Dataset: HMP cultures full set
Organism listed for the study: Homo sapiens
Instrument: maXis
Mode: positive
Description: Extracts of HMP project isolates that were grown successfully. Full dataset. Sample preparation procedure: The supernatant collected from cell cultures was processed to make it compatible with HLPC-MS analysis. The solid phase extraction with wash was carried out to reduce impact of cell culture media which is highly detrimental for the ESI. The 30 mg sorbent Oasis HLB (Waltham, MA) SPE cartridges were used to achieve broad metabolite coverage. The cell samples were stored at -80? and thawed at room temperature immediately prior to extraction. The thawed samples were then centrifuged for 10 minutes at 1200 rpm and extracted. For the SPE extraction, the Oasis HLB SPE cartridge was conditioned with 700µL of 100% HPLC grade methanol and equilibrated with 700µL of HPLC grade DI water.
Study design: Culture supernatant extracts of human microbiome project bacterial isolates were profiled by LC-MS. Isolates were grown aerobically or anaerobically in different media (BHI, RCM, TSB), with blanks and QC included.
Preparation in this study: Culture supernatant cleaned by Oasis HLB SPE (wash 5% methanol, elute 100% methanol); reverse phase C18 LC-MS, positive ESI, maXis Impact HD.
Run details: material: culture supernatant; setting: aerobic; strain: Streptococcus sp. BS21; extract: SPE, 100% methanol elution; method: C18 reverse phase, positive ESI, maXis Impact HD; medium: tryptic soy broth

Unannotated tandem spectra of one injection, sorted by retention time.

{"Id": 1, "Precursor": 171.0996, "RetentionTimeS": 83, "mass_to_charge": [171.0963, 153.9987, 90.9004, 125.9625, 101.0601, 116.0489, 129.9480, 149.9364, 155.0163, 150.0166, 129.0685], "abundance": [100, 14, 10, 10, 10, 10, 8, 7, 7, 7, 7]}

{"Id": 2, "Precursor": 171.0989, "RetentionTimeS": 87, "mass_to_charge": [171.0993, 150.0131, 157.0280, 126.0944, 126.1186, 83.0846, 84.9569, 131.9725, 131.9298], "abundance": [100, 24, 20, 14, 13, 10, 9, 9, 8]}

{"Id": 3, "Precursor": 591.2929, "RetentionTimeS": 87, "mass_to_charge": [591.2930, 463.1512, 138.0522, 110.0691, 332.1416, 223.1532, 219.0777, 376.1736, 361.2012, 530.2396, 129.1023, 348.1198, 84.0816, 251.1483, 358.1702, 239.1481, 86.0948, 148.0596, 155.0821, 527.2723, 396.2499, 503.7739, 522.7820, 202.0629, 211.1475, 258.0664, 554.2907, 139.0593], "abundance": [100, 25, 25, 16, 15, 14, 12, 10, 9, 9, 8, 8, 8, 8, 8, 8, 7, 7, 6, 6, 6, 6, 6, 6, 5, 5, 5, 5]}

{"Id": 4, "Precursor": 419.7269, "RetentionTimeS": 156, "mass_to_charge": [230.1142, 337.2252, 365.2181, 155.0808, 183.1506, 217.1344, 213.0879, 120.0803, 252.1338, 399.2045, 245.1289, 366.2228, 127.0860, 338.2206, 240.1717, 218.1347, 302.1504, 400.2083, 133.0608, 86.0979, 231.1152, 156.0837, 246.1262, 167.0932, 180.1014, 138.1280, 349.1922, 224.1465], "abundance": [100, 35, 32, 30, 19, 15, 14, 14, 13, 12, 10, 8, 7, 6, 6, 6, 6, 5, 5, 4, 4, 3, 3, 3, 3, 3, 3, 2]}

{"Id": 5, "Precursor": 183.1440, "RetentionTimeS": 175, "mass_to_charge": [156.1348, 141.9546, 97.9646, 84.0800, 85.0608, 131.0733, 178.9423, 177.0420, 173.0561, 113.9652, 91.9482, 100.9436, 88.9314], "abundance": [100, 39, 33, 18, 16, 16, 16, 15, 14, 13, 12, 12, 11]}

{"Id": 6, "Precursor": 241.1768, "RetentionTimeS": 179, "mass_to_charge": [241.1781, 209.0517, 116.9112, 170.9997, 155.0795, 139.0408, 176.0014, 138.0591, 209.9843, 171.0827, 193.0801, 224.1617, 235.0599, 180.0960, 210.9760, 154.0900, 94.0301, 215.0223, 158.9524], "abundance": [100, 10, 10, 9, 9, 8, 8, 8, 8, 6, 6, 6, 6, 6, 6, 6, 5, 5, 5]}

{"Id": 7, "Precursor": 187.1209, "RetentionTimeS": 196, "mass_to_charge": [187.1180, 127.0897, 152.0644, 144.9950, 175.0790, 125.0617, 126.0171, 173.0801, 75.0244, 144.0694, 175.0276, 98.0514, 114.9525, 147.8311, 145.1090, 165.1319, 176.0109], "abundance": [100, 20, 20, 17, 15, 14, 14, 14, 11, 11, 11, 10, 10, 9, 8, 8, 7]}

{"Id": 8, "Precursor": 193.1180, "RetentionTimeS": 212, "mass_to_charge": [83.0710, 82.0637, 130.0703, 105.0305, 171.0967, 84.0759, 138.1292, 193.1167, 147.0199, 122.0530, 95.0378, 152.0838, 172.0036, 128.0548, 135.0417, 152.8107, 161.0860, 149.1106, 169.0766, 121.0982, 134.0602, 138.0243, 162.0939, 159.0648, 174.0271, 162.0518, 174.9781, 113.0563], "abundance": [100, 38, 19, 18, 17, 16, 16, 16, 13, 12, 12, 12, 12, 11, 11, 10, 10, 10, 9, 9, 9, 9, 9, 8, 7, 7, 7, 6]}

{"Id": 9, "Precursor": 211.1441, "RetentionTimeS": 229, "mass_to_charge": [211.1454, 154.0708, 114.0901, 170.0101, 194.1159, 86.0976, 165.0205, 165.0956, 128.9877, 98.0625, 138.1231, 137.0667, 84.9595, 87.1000, 197.1177, 97.0653, 184.1519, 185.1651, 93.0439, 155.1312, 131.9187], "abundance": [100, 27, 20, 18, 18, 16, 12, 12, 11, 11, 10, 10, 8, 8, 8, 6, 6, 6, 6, 6, 4]}

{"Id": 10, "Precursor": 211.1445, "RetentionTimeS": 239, "mass_to_charge": [211.1415, 86.0981, 154.0740, 98.0764, 143.9976, 97.0592, 139.1315, 98.0569, 114.0934, 134.9423, 84.0720, 167.1225, 183.1497, 190.0052], "abundance": [100, 36, 14, 12, 11, 10, 10, 9, 8, 7, 7, 6, 5, 5]}

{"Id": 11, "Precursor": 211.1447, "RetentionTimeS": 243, "mass_to_charge": [211.1460, 98.0601, 86.0954, 156.1588, 195.1210, 154.0716, 97.0645, 129.9354, 87.1018, 183.1458, 187.0099, 155.1523, 131.9301, 114.0964, 168.1415, 97.9914], "abundance": [100, 20, 11, 9, 9, 8, 7, 7, 7, 7, 7, 6, 6, 6, 6, 4]}

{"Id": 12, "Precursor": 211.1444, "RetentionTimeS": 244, "mass_to_charge": [211.1458, 86.0951, 154.0763, 183.1453, 138.1261, 179.0644, 109.0888, 111.0628, 153.0645, 162.0658, 115.9689, 126.0529, 155.0217, 99.0614, 114.0560, 149.0123], "abundance": [100, 18, 18, 13, 10, 8, 7, 6, 5, 5, 4, 4, 4, 4, 4, 4]}

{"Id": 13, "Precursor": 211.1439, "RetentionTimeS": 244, "mass_to_charge": [211.1454, 98.0598, 138.1259, 114.0907, 86.1018, 117.9839, 188.0196, 137.0576, 172.9585, 183.1456, 206.9750, 149.9380, 83.0213, 155.1453, 149.1242, 119.9613, 187.9573, 152.9963], "abundance": [100, 28, 13, 12, 8, 8, 8, 7, 7, 7, 7, 6, 6, 6, 5, 5, 5, 3]}

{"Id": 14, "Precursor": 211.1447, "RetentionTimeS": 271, "mass_to_charge": [211.1467, 154.0732, 86.0947, 138.1286, 114.0939, 135.9390, 155.0833, 124.0096, 134.0343, 167.1212, 183.1495, 115.0871, 154.0520, 166.1150, 140.1396, 165.0672, 98.0593, 167.0601], "abundance": [100, 15, 12, 11, 8, 7, 7, 6, 6, 6, 6, 6, 5, 5, 5, 4, 4, 4]}

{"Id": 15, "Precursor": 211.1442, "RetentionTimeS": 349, "mass_to_charge": [211.1457, 86.0971, 139.1406, 135.0892, 98.0586, 127.0804, 110.0097, 183.1461, 184.1446, 143.9987, 142.0899, 153.0701, 194.9131, 82.0645, 125.9890, 154.0738, 200.9152], "abundance": [100, 14, 10, 9, 9, 8, 8, 7, 7, 7, 7, 7, 6, 6, 6, 6, 5]}

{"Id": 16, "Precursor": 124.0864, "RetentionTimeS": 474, "mass_to_charge": [124.0865, 106.0731], "abundance": [100, 11]}

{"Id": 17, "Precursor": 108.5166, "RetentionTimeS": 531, "mass_to_charge": [100.0152, 88.0088], "abundance": [100, 85]}

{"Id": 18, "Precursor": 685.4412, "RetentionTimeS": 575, "mass_to_charge": [685.4399, 127.0885, 310.3088, 565.5709, 80.9471, 299.3022, 378.9406, 124.0846, 175.0998, 212.0807, 298.9294, 643.8714, 158.9637, 209.0903, 139.0764, 204.8793, 207.8977, 481.2796, 497.2557, 608.4217, 683.4502, 683.5378, 290.8324, 359.0401, 579.9660, 450.9828, 609.3785, 585.5333], "abundance": [100, 6, 6, 5, 5, 4, 4, 4, 4, 3, 3, 3, 3, 3, 3, 3, 3, 3, 2, 2, 2, 2, 2, 2, 2, 2, 2, 2]}

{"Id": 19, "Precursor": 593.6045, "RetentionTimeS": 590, "mass_to_charge": [310.3135, 593.6005, 327.3398, 309.3309, 311.3195, 328.3413, 575.5974, 158.9735, 185.0683, 258.9066, 319.1479, 339.3611], "abundance": [100, 28, 23, 23, 17, 13, 3, 3, 3, 2, 2, 2]}

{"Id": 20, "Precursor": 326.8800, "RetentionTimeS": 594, "mass_to_charge": [90.9773, 158.9637, 103.0552, 242.1279, 148.9657, 177.1246, 295.1606, 251.1300, 265.1676, 232.8607, 116.9703, 284.8064, 281.1194, 325.3374, 199.9980], "abundance": [100, 21, 13, 12, 9, 9, 9, 8, 8, 7, 7, 7, 6, 6, 4]}

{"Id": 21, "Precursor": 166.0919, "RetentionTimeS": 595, "mass_to_charge": [120.0809, 124.0868, 83.0591, 125.0857, 121.0849, 123.0932, 107.0486, 148.0829, 109.0777, 122.0696, 137.0672, 122.0862, 125.1064, 149.0542, 82.0749, 96.0800, 108.0442, 139.1236, 84.0432, 84.0564, 103.0536, 125.0636, 126.9138, 131.0512, 126.1033, 80.0460], "abundance": [100, 31, 22, 12, 12, 8, 7, 6, 6, 6, 5, 5, 5, 5, 4, 4, 4, 4, 4, 4, 3, 3, 3, 3, 3, 2]}

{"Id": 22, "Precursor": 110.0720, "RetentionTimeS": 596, "mass_to_charge": [110.0726, 83.0596, 88.0045, 93.0418, 97.0119, 92.0532], "abundance": [100, 18, 13, 11, 11, 9]}

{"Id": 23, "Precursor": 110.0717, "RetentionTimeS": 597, "mass_to_charge": [110.0731, 106.0108], "abundance": [100, 5]}

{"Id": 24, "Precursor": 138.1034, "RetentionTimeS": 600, "mass_to_charge": [138.1037, 96.0784, 94.0661, 97.0757, 122.0853, 122.0491, 122.0661, 81.0564, 121.0783, 121.1037, 123.0793, 80.0498, 120.0821], "abundance": [100, 10, 9, 8, 7, 4, 3, 3, 3, 3, 3, 3, 3]}
